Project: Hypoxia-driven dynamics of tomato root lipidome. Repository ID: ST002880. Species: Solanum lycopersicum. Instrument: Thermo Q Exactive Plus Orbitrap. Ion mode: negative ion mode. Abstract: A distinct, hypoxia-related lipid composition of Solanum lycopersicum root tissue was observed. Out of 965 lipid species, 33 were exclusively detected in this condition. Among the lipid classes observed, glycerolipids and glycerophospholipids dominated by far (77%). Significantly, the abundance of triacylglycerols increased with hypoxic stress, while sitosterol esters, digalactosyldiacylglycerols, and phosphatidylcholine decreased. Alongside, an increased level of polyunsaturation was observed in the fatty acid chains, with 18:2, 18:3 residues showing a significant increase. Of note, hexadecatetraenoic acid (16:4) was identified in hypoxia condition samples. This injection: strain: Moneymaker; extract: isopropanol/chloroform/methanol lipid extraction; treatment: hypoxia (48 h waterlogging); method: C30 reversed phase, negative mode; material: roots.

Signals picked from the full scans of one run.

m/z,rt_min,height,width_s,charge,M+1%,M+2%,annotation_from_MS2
100.9322,9.18,1.8e6,10,-,-,-,
791.4956,9.28,9.7e5,5,1,50,13,
822.5292,9.50,5.1e6,8,1,47,14,PC 36:6; C44H76NO8P [M+HCOO]-
981.5792,9.59,2.4e6,7,1,58,20,
855.5030,9.60,9.6e5,6,1,49,14,PI 36:5; C45H77O13P [M-H]-
738.5082,9.69,1.7e6,6,1,44,13,
100.9321,9.69,1.7e6,6,-,-,-,
258.9007,9.70,8.3e5,10,-,-,-,
134.8934,9.70,6.1e5,5,-,-,-,
550.3879,9.70,5.9e5,8,1,31,5,LPE 23:0; C28H58NO7P [M-H]-
734.4769,9.86,4.2e6,6,1,44,12,
355.3219,9.89,1.8e6,9,1,24,3,
116.9271,9.93,4.4e6,46,-,-,-,
100.9321,9.93,1.8e6,13,-,-,-,
117.9350,9.93,5.5e5,47,-,-,-,
767.4871,10.03,5.1e5,7,1,44,12,PG 36:5; C42H73O10P [M-H]-
764.4874,10.05,5.8e5,7,1,54,12,
212.9103,10.09,1.2e6,43,-,-,-,
112.9842,10.10,2.2e7,36,-,-,-,
115.9193,10.10,8.5e6,46,-,-,-,
100.9321,10.10,1.8e6,11,-,-,-,
226.9781,10.10,6.4e5,26,1,5,-,
117.9273,10.10,4.9e5,25,1,8,5,
100.9322,10.14,1.8e6,11,-,-,-,
116.9195,10.14,9.7e5,46,-,-,-,
798.5294,10.15,5.5e5,19,1,50,14,
815.4988,10.27,5.3e5,10,1,51,-,
116.9271,10.42,1.4e6,8,-,-,-,
112.9842,10.46,1.0e7,4,-,-,-,
824.5450,10.54,1.3e7,15,1,50,14,PC 36:5; C44H78NO8P [M+HCOO]-
786.5294,10.54,5.0e5,17,1,45,13,
819.5277,10.59,2.7e6,8,1,51,16,
112.9841,10.62,8.0e6,5,-,-,-,
831.5029,10.62,5.0e6,7,1,47,14,PI 34:3; C43H77O13P [M-H]-
857.5185,10.62,1.0e6,7,1,51,18,PI 36:4; C45H79O13P [M-H]-
983.5947,10.63,5.6e5,7,1,53,19,
112.9842,10.71,1.7e7,19,1,2,-,
116.9271,10.71,2.7e6,23,1,0,-,
100.9321,10.71,9.9e5,26,-,-,-,
693.4501,10.71,6.6e5,11,1,40,11,PA 36:5; C39H67O8P [M-H]-
116.9195,10.71,5.8e5,14,-,-,-,
564.4033,10.72,1.4e6,6,1,31,6,
808.5135,10.75,5.1e5,7,1,51,14,
736.4925,10.96,1.2e7,16,1,45,12,PE 36:5; C41H72NO8P [M-H]-
112.9842,11.05,9.9e6,8,-,-,-,
743.4873,11.10,1.9e6,9,1,45,11,PG 34:3; C40H73O10P [M-H]-
112.9842,11.10,1.1e7,2,-,-,-,
159.9745,11.10,1.0e6,28,-,-,-,
766.5029,11.12,5.8e5,7,1,50,12,
112.9842,11.13,1.2e7,7,-,-,-,
158.9744,11.19,1.0e7,28,-,-,-,
872.5198,11.20,2.1e6,18,1,54,-,
826.5301,11.20,1.2e6,11,1,49,15,
159.9746,11.20,1.2e6,21,1,10,-,
758.5424,11.23,1.3e7,8,1,46,12,C41H76NO11-
712.5345,11.23,8.2e5,8,1,36,11,
775.5328,11.25,5.0e5,18,1,50,13,
845.5186,11.26,1.4e6,9,1,48,15,PI 35:3; C44H79O13P [M-H]-
156.9800,11.30,5.2e5,27,1,4,-,
115.9193,11.31,7.1e6,28,-,-,-,
100.9321,11.31,1.5e6,22,-,-,-,
145.9224,11.37,6.7e5,28,1,11,12,
112.9842,11.38,2.2e7,14,1,2,-,
144.9223,11.38,5.8e6,27,1,1,1,
116.9271,11.38,3.7e6,29,-,-,-,
132.9222,11.38,2.5e6,29,-,-,-,
212.9103,11.38,9.5e5,9,-,-,-,
116.9195,11.38,8.7e5,28,-,-,-,
189.9203,11.40,5.2e5,14,-,-,-,
826.5606,11.70,1.5e7,16,1,49,14,
800.5450,11.71,4.3e6,16,1,48,13,PC 34:3; C42H78NO8P [M+HCOO]-
757.5028,11.71,8.1e5,6,1,46,-,
833.5186,11.75,1.1e7,6,1,48,14,PI 34:2; C43H79O13P [M-H]-
821.5428,11.77,1.2e6,6,1,49,15,
742.5478,11.79,6.0e5,7,1,45,14,C41H76NO10-
985.6105,11.79,5.4e5,7,1,55,18,
959.5950,11.81,5.3e5,7,1,57,18,
116.9271,11.85,1.4e6,9,-,-,-,
810.5296,11.87,7.8e5,7,1,47,14,
116.9271,11.90,1.5e6,3,-,-,-,
695.4660,11.90,8.2e5,17,-,-,-,PA 36:4; C39H69O8P [M-H]-
772.5582,11.94,1.8e6,8,1,48,-,C42H78NO11-
112.9842,11.95,1.3e7,16,-,-,-,
115.9193,11.97,3.1e6,42,-,-,-,
116.9271,11.97,1.7e6,4,-,-,-,
788.5449,11.97,7.9e5,12,1,57,15,PC 33:2; C41H78NO8P [M+HCOO]-
100.9321,11.97,6.5e5,15,-,-,-,
383.3531,12.01,1.6e6,12,1,27,4,
116.9271,12.13,1.2e6,6,-,-,-,
738.5081,12.21,1.4e7,15,1,45,12,PE 36:4; C41H74NO8P [M-H]-
712.4923,12.22,6.7e6,8,1,42,11,PE 34:3; C39H72NO8P [M-H]-
116.9271,12.22,1.1e6,3,-,-,-,
745.5024,12.23,5.2e6,8,1,44,11,PG 34:2; C40H75O10P [M-H]-
742.5027,12.29,6.9e5,8,1,43,11,
782.6378,12.29,6.4e5,7,1,41,11,
840.5758,12.35,9.7e5,9,1,55,15,
405.3373,12.35,6.8e5,10,1,27,4,C26H45O3-
753.5415,12.35,4.9e5,9,1,49,13,
814.5603,12.41,2.2e6,12,1,49,14,PC 35:3; C43H80NO8P [M+HCOO]-
847.5338,12.43,3.2e6,8,1,47,14,PI 35:2; C44H81O13P [M-H]-
700.4922,12.48,9.9e5,9,1,39,10,PE 33:2; C38H72NO8P [M-H]-
112.9841,12.59,1.9e7,32,1,2,-,
158.9743,12.67,6.9e6,34,1,3,3,
115.9193,12.67,4.9e6,21,-,-,-,
116.9271,12.67,2.6e6,30,-,-,-,
740.5464,12.67,2.0e6,8,1,45,10,
132.9221,12.67,1.7e6,31,-,-,-,
159.9745,12.67,8.0e5,19,-,-,-,
116.9195,12.67,5.4e5,31,-,-,-,
100.9321,12.70,1.1e6,20,-,-,-,
144.9222,12.71,3.8e6,31,-,-,-,
726.5081,12.77,1.2e6,16,1,46,11,
116.9271,12.91,6.7e5,3,-,-,-,
759.5181,12.96,1.2e6,18,1,45,12,PG 35:2; C41H77O10P [M-H]-
802.5604,12.99,1.5e7,15,1,48,13,
112.9841,13.04,7.8e6,6,-,-,-,
823.5576,13.04,9.8e5,8,1,50,15,
961.6102,13.09,9.6e5,8,1,55,19,
116.9271,13.10,8.5e5,12,-,-,-,
112.9841,13.11,9.9e6,4,-,-,-,
786.5292,13.13,7.9e5,8,1,48,14,
830.5825,13.16,6.1e5,11,-,-,-,
828.5759,13.18,4.1e6,11,1,50,-,
575.5383,13.23,7.5e6,12,1,38,8,
643.5258,13.23,2.2e6,14,1,38,8,
112.9841,13.24,1.3e7,8,-,-,-,
835.5342,13.24,7.4e5,7,1,49,13,PI 34:1; C43H81O13P [M-H]-
574.5322,13.24,5.1e5,13,-,-,-,
689.5160,13.25,7.0e5,8,1,48,14,
671.4658,13.28,9.6e5,19,1,43,-,PA 34:2; C37H69O8P [M-H]-
116.9271,13.33,1.4e6,24,-,-,-,
721.5024,13.52,1.6e6,6,1,41,11,PG 32:0; C38H75O10P [M-H]-
100.9321,13.52,5.6e5,23,-,-,-,
116.9271,13.54,1.2e6,3,-,-,-,
714.5080,13.55,2.2e7,15,1,43,11,PE 34:2; C39H74NO8P [M-H]-
116.9271,13.60,1.1e6,3,-,-,-,
116.9271,13.64,1.0e6,2,-,-,-,
816.5759,13.70,5.4e6,10,1,50,14,PC 35:2; C43H82NO8P [M+HCOO]-
740.5236,13.70,2.5e6,11,1,43,11,PE 36:3; C41H76NO8P [M-H]-
747.5182,13.70,7.1e5,15,1,45,-,PG 34:1; C40H77O10P [M-H]-
828.5760,13.80,7.4e5,13,1,52,16,
861.5497,13.80,5.3e5,8,1,50,15,PI 36:2; C45H83O13P [M-H]-
115.9193,13.88,3.1e6,7,-,-,-,
842.5915,13.91,8.0e5,11,1,50,13,
159.9745,13.91,5.8e5,34,-,-,-,
709.5519,13.96,1.3e6,8,1,39,10,
112.9841,14.04,2.0e7,35,1,2,-,
115.9193,14.08,3.6e6,35,1,0,-,
100.9321,14.09,8.2e5,27,-,-,-,
735.5183,14.22,5.4e5,15,1,44,12,PG 33:0; C39H77O10P [M-H]-
728.5236,14.25,5.9e6,14,1,44,11,PE 35:2; C40H76NO8P [M-H]-
100.9321,14.32,6.7e5,5,-,-,-,
740.5237,14.33,1.1e6,8,1,45,13,PE 36:3; C41H76NO8P [M-H]-
100.9321,14.36,6.7e5,7,-,-,-,
799.5577,14.43,4.9e5,12,1,48,15,
804.5760,14.57,3.5e6,13,1,50,14,
112.9841,14.68,1.9e7,29,1,2,-,
830.5917,14.74,2.9e6,12,1,47,14,PC 36:2; C44H84NO8P [M+HCOO]-
433.3684,14.77,8.2e6,13,1,31,5,C28H49O3-
547.3614,14.83,1.0e6,17,1,37,-,
113.9875,14.88,5.4e5,11,-,-,-,
132.9221,14.92,1.9e6,13,-,-,-,
212.9102,14.92,8.4e5,10,-,-,-,
226.9779,14.92,5.8e5,11,1,4,-,
158.9743,14.93,6.6e6,13,1,3,3,
115.9192,14.93,5.6e6,11,-,-,-,
144.9222,14.93,4.5e6,13,-,-,-,
116.9271,14.93,3.0e6,13,1,0,6,
100.9321,14.93,1.2e6,12,-,-,-,
159.9745,14.93,7.9e5,13,1,9,1,
116.9194,14.93,6.4e5,12,-,-,-,
145.9224,14.93,5.3e5,12,1,10,16,
113.9875,14.98,5.1e5,18,-,-,-,
716.5236,15.10,1.6e6,13,1,45,10,PE 34:1; C39H76NO8P [M-H]-
742.5394,15.11,6.5e5,26,-,-,-,
830.5915,15.13,3.6e6,13,1,49,14,PC 36:2; C44H84NO8P [M+HCOO]-
818.5917,15.31,1.1e6,13,1,48,13,
100.9321,15.44,1.2e6,23,-,-,-,
115.9193,15.48,5.5e6,22,1,0,-,
956.6747,15.63,9.0e5,11,1,59,20,
742.5392,15.72,4.5e6,12,1,47,11,
100.9321,15.82,1.0e6,8,-,-,-,
100.9321,15.87,1.4e6,4,-,-,-,
730.5394,15.87,7.6e5,9,1,41,10,PE 35:1; C40H78NO8P [M-H]-
293.1759,15.90,5.8e5,14,1,20,-,C17H25O4-
100.9321,16.15,1.4e6,16,-,-,-,
113.9875,16.18,5.3e5,13,-,-,-,
115.9193,16.23,7.1e6,32,1,0,-,
814.5604,16.23,8.7e5,13,1,47,14,C44H82NO10P [M-H]-
158.9743,16.24,9.3e6,213,-,-,-,
115.9193,16.33,7.7e6,15,1,0,1,
226.9780,16.33,9.3e5,62,-,-,-,
145.9224,16.33,7.7e5,60,-,-,-,
258.9006,16.33,6.2e5,33,-,-,-,
113.9875,16.33,5.0e5,3,-,-,-,
100.9321,16.34,1.7e6,8,-,-,-,
212.9102,16.34,1.4e6,58,-,-,-,
100.9321,16.46,1.7e6,64,-,-,-,
113.9875,16.46,5.2e5,9,-,-,-,
471.3841,16.50,5.1e5,10,1,37,8,
117.9349,16.54,5.9e5,58,-,-,-,
768.5549,16.60,9.3e5,10,1,49,11,PE 38:3; C43H80NO8P [M-H]-
832.6074,16.77,1.3e6,10,1,51,-,
134.8933,16.93,7.8e5,4,-,-,-,
937.5334,16.95,1.9e6,7,1,73,40,
117.9349,16.95,5.3e5,36,-,-,-,
258.9006,16.95,5.2e5,11,-,-,-,
134.8933,16.97,7.3e5,5,-,-,-,
860.6467,17.08,6.6e5,17,-,-,-,C47H90NO12-
932.6750,17.09,1.4e6,9,1,61,19,
840.5757,17.14,5.4e5,15,-,-,-,C46H84NO10P [M-H]-
113.9875,17.17,5.3e5,9,-,-,-,
113.9875,17.19,5.3e5,4,-,-,-,
113.9875,17.26,5.6e5,5,-,-,-,
113.9874,17.38,5.5e5,4,-,-,-,
858.6227,17.45,8.2e5,11,-,-,-,PC 38:2; C46H88NO8P [M+HCOO]-
100.9321,17.64,1.5e6,28,-,-,-,
651.5357,17.67,2.9e6,9,1,46,12,
113.9875,17.69,5.4e5,20,-,-,-,
258.9006,17.72,6.1e5,25,-,-,-,
134.8933,17.72,5.7e5,10,-,-,-,
134.8933,17.78,6.2e5,9,-,-,-,
113.9875,17.98,5.9e5,27,-,-,-,
770.5703,18.02,2.8e6,11,1,48,13,
100.9321,18.19,1.6e6,13,-,-,-,
144.9222,18.21,6.6e6,131,1,1,2,
117.9349,18.22,5.9e5,32,-,-,-,
100.9321,18.28,1.7e6,5,-,-,-,
113.9875,18.31,5.6e5,7,-,-,-,
766.5812,18.34,8.8e5,11,1,47,12,
812.5714,18.34,5.0e5,13,1,60,20,
698.5940,18.36,6.9e5,11,1,49,11,C41H80NO7-
100.9321,18.42,1.5e6,10,-,-,-,
113.9875,18.42,5.6e5,12,-,-,-,
842.5914,18.49,1.5e6,12,1,52,15,C46H86NO10P [M-H]-
117.9349,18.49,5.5e5,19,-,-,-,
113.9875,18.63,5.8e5,12,-,-,-,
100.9321,18.77,1.5e6,12,-,-,-,
796.5860,18.89,1.5e6,11,1,48,13,PE 40:3; C45H84NO8P [M-H]-
113.9874,18.92,5.5e5,3,-,-,-,
113.9875,18.97,5.9e5,6,-,-,-,
258.9006,19.03,5.5e5,32,-,-,-,
784.5860,19.14,1.1e6,11,-,-,-,PE 39:2; C44H84NO8P [M-H]-
785.5896,19.18,5.4e5,11,-,-,-,
682.5990,19.26,1.9e6,8,1,45,12,
750.5863,19.26,1.4e6,9,1,47,-,
796.5764,19.26,7.6e5,10,1,63,-,
543.4781,19.26,6.0e5,12,-,-,-,
888.6780,19.28,9.9e5,15,1,52,16,C49H94NO12-
113.9875,19.31,5.4e5,16,-,-,-,
116.9271,19.35,4.6e6,132,-,-,-,
100.9321,19.35,1.8e6,24,-,-,-,
115.9193,19.36,7.9e6,132,1,0,7,
132.9221,19.36,2.8e6,133,-,-,-,
117.9349,19.36,6.2e5,54,-,-,-,
116.9195,19.37,9.5e5,131,-,-,-,
159.9745,19.40,1.2e6,132,1,10,-,
158.9743,19.41,1.0e7,21,1,3,1,
156.9799,19.41,5.5e5,75,-,-,-,
113.9875,19.48,5.9e5,7,-,-,-,
112.9841,19.56,2.8e7,415,-,-,-,
100.9321,19.56,1.6e6,8,-,-,-,
212.9102,19.56,1.5e6,132,-,-,-,
856.6072,19.62,6.3e5,13,1,48,13,C47H88NO10P [M-H]-
886.6542,19.69,1.3e6,10,1,51,16,PC 40:2; C48H92NO8P [M+HCOO]-
113.9875,19.87,6.1e5,22,-,-,-,
100.9321,19.89,1.7e6,16,-,-,-,
226.9780,19.89,1.0e6,27,1,5,-,
116.9195,19.89,9.2e5,26,1,8,-,
115.9193,19.90,7.9e6,20,1,0,3,
212.9102,19.90,1.5e6,26,-,-,-,
810.6012,20.02,8.1e5,9,1,55,-,PE 41:3; C46H86NO8P [M-H]-
115.9192,20.14,7.6e6,6,-,-,-,
100.9321,20.14,1.6e6,9,-,-,-,
159.9745,20.14,1.1e6,28,-,-,-,
145.9224,20.14,7.6e5,26,-,-,-,
117.9349,20.14,6.1e5,21,-,-,-,
870.6673,20.18,6.2e5,9,1,59,15,C49H92NO11-
117.9349,20.18,5.3e5,5,-,-,-,
557.4935,20.19,2.6e6,12,1,41,9,
798.6016,20.30,4.1e6,10,1,50,14,PE 40:2; C45H86NO8P [M-H]-
113.9875,20.41,6.4e5,20,-,-,-,
696.6147,20.45,9.8e5,8,1,43,12,
764.6020,20.45,8.7e5,7,1,50,12,
144.9222,20.55,6.4e6,26,-,-,-,
100.9321,20.55,1.7e6,10,-,-,-,
212.9102,20.55,1.7e6,22,-,-,-,
226.9779,20.55,1.1e6,18,1,4,1,
116.9195,20.55,8.6e5,31,-,-,-,
145.9224,20.55,7.5e5,26,-,-,-,
117.9349,20.55,5.8e5,26,-,-,-,
100.9321,20.61,1.5e6,3,-,-,-,
113.9875,20.62,5.7e5,14,-,-,-,
100.9321,20.67,1.4e6,12,-,-,-,
726.6254,20.73,9.5e5,9,1,45,13,C43H84NO7-
870.6228,20.73,6.7e5,12,1,58,17,C48H90NO10P [M-H]-
794.6127,20.73,6.0e5,11,1,53,15,
113.9875,20.79,5.6e5,6,-,-,-,
881.6512,20.92,5.6e5,9,1,57,20,
113.9875,21.03,4.9e5,12,-,-,-,
113.9875,21.08,5.0e5,3,-,-,-,
824.6173,21.15,1.1e6,9,1,52,15,PE 42:3; C47H88NO8P [M-H]-
571.5092,21.19,2.4e6,13,1,40,9,
115.9193,21.22,6.1e6,22,-,-,-,
100.9321,21.22,1.3e6,21,-,-,-,
113.9875,21.22,5.8e5,23,-,-,-,
226.9779,21.24,9.1e5,19,1,5,-,
812.6172,21.41,2.4e6,10,1,51,15,PE 41:2; C46H88NO8P [M-H]-
710.6304,21.60,3.2e6,9,1,49,12,C43H84NO6-
778.6177,21.60,1.7e6,8,1,49,13,
824.6077,21.61,7.4e5,10,1,59,20,
115.9192,21.62,7.1e6,22,-,-,-,
117.9349,21.62,5.6e5,27,-,-,-,
100.9321,21.63,1.7e6,19,-,-,-,
212.9102,21.78,1.4e6,26,-,-,-,
100.9321,21.79,1.4e6,8,-,-,-,
915.6889,21.91,5.1e5,12,-,-,-,
914.6855,21.93,9.3e5,11,-,-,-,PC 42:2; C50H96NO8P [M+HCOO]-
112.9841,22.03,2.6e7,42,1,2,-,
113.9875,22.09,5.5e5,6,-,-,-,
100.9321,22.17,1.4e6,5,-,-,-,
144.9222,22.20,6.0e6,17,1,1,2,
226.9779,22.20,1.3e6,12,-,-,-,
115.9192,22.21,7.4e6,17,1,0,7,
212.9102,22.21,1.8e6,16,-,-,-,
116.9195,22.21,8.5e5,18,1,8,26,
145.9224,22.23,7.0e5,17,1,10,-,
117.9349,22.23,5.9e5,18,-,-,-,
857.6508,22.40,2.4e6,8,1,57,17,
115.9192,22.42,5.4e5,3,-,-,-,
831.6355,22.48,8.5e5,8,1,53,16,
826.6329,22.49,3.3e6,9,1,51,15,PE 42:2; C47H90NO8P [M-H]-
117.9349,22.70,5.4e5,7,-,-,-,
724.6461,22.73,7.5e5,10,1,48,13,C44H86NO6-
113.9875,22.73,5.4e5,17,-,-,-,
144.9222,22.79,6.4e6,24,-,-,-,
159.9745,22.79,1.1e6,27,-,-,-,
158.9743,22.87,9.2e6,27,-,-,-,
115.9193,22.87,8.0e6,25,1,0,7,
116.9271,22.87,4.8e6,25,-,-,-,
132.9221,22.87,2.9e6,25,1,0,1,
212.9102,22.87,2.0e6,24,-,-,-,
100.9321,22.87,1.7e6,18,-,-,-,
226.9780,22.87,1.6e6,25,-,-,-,
116.9195,22.87,9.1e5,24,1,9,16,
145.9224,22.87,7.6e5,24,-,-,-,
117.9349,22.87,6.6e5,18,-,-,-,
871.6665,23.08,7.6e5,8,1,61,19,
857.6508,23.12,1.4e6,8,1,55,17,
845.6509,23.12,5.9e5,10,1,58,17,
159.9745,23.30,6.3e5,7,-,-,-,
226.9780,23.39,9.2e5,12,-,-,-,
113.9875,23.39,6.4e5,25,-,-,-,
145.9224,23.39,5.4e5,14,-,-,-,
840.6484,23.48,9.6e5,9,1,50,-,PE 43:2; C48H92NO8P [M-H]-
158.9743,23.66,8.7e6,29,1,3,3,
115.9192,23.66,6.3e6,28,-,-,-,
144.9222,23.66,5.1e6,28,1,1,1,
116.9271,23.66,4.2e6,28,-,-,-,
132.9221,23.66,2.4e6,28,-,-,-,
212.9102,23.66,1.6e6,11,-,-,-,
226.9779,23.66,1.6e6,8,1,4,1,
100.9321,23.66,1.4e6,6,-,-,-,
159.9745,23.66,9.8e5,24,1,9,-,
116.9194,23.66,7.1e5,27,1,8,17,
145.9224,23.66,6.0e5,15,1,12,14,
117.9349,23.66,5.4e5,9,-,-,-,
859.6665,23.82,2.8e6,7,1,58,17,
100.9321,23.90,5.3e5,4,-,-,-,
613.5562,23.93,6.9e5,10,1,48,10,
113.9874,24.00,6.4e5,10,-,-,-,
248.9601,24.00,5.4e5,18,-,-,-,
117.9349,24.05,5.2e5,10,-,-,-,
117.9349,24.10,5.6e5,4,-,-,-,
158.9743,24.12,7.6e6,25,-,-,-,
115.9192,24.12,6.4e6,22,1,0,7,
144.9222,24.12,5.1e6,21,1,1,-,
132.9221,24.12,2.2e6,22,-,-,-,
226.9779,24.12,2.0e6,19,1,4,-,
159.9745,24.12,9.0e5,24,1,9,-,
145.9224,24.12,6.0e5,21,-,-,-,
116.9271,24.13,4.1e6,23,-,-,-,
212.9102,24.13,2.1e6,19,-,-,-,
100.9321,24.13,1.4e6,21,-,-,-,
116.9194,24.13,7.5e5,22,1,10,16,
113.9875,24.19,6.9e5,12,-,-,-,
113.9875,24.24,5.5e5,3,-,-,-,
113.9874,24.29,5.0e5,8,-,-,-,
885.6822,24.35,7.5e5,6,1,55,20,
873.6822,24.36,6.8e5,7,1,59,17,
854.6641,24.39,9.1e5,8,1,50,16,C49H94NO8P [M-H]-
665.5877,24.45,2.4e6,8,1,50,12,
134.8933,24.62,6.3e5,6,-,-,-,
113.9874,24.62,6.2e5,10,-,-,-,
134.8933,24.67,5.6e5,10,-,-,-,
627.5719,24.72,8.0e5,8,1,46,11,
112.9841,24.74,3.2e7,68,1,2,-,
158.9743,24.74,7.2e6,35,-,-,-,
115.9192,24.74,5.3e6,34,-,-,-,
144.9222,24.74,4.3e6,34,1,1,-,
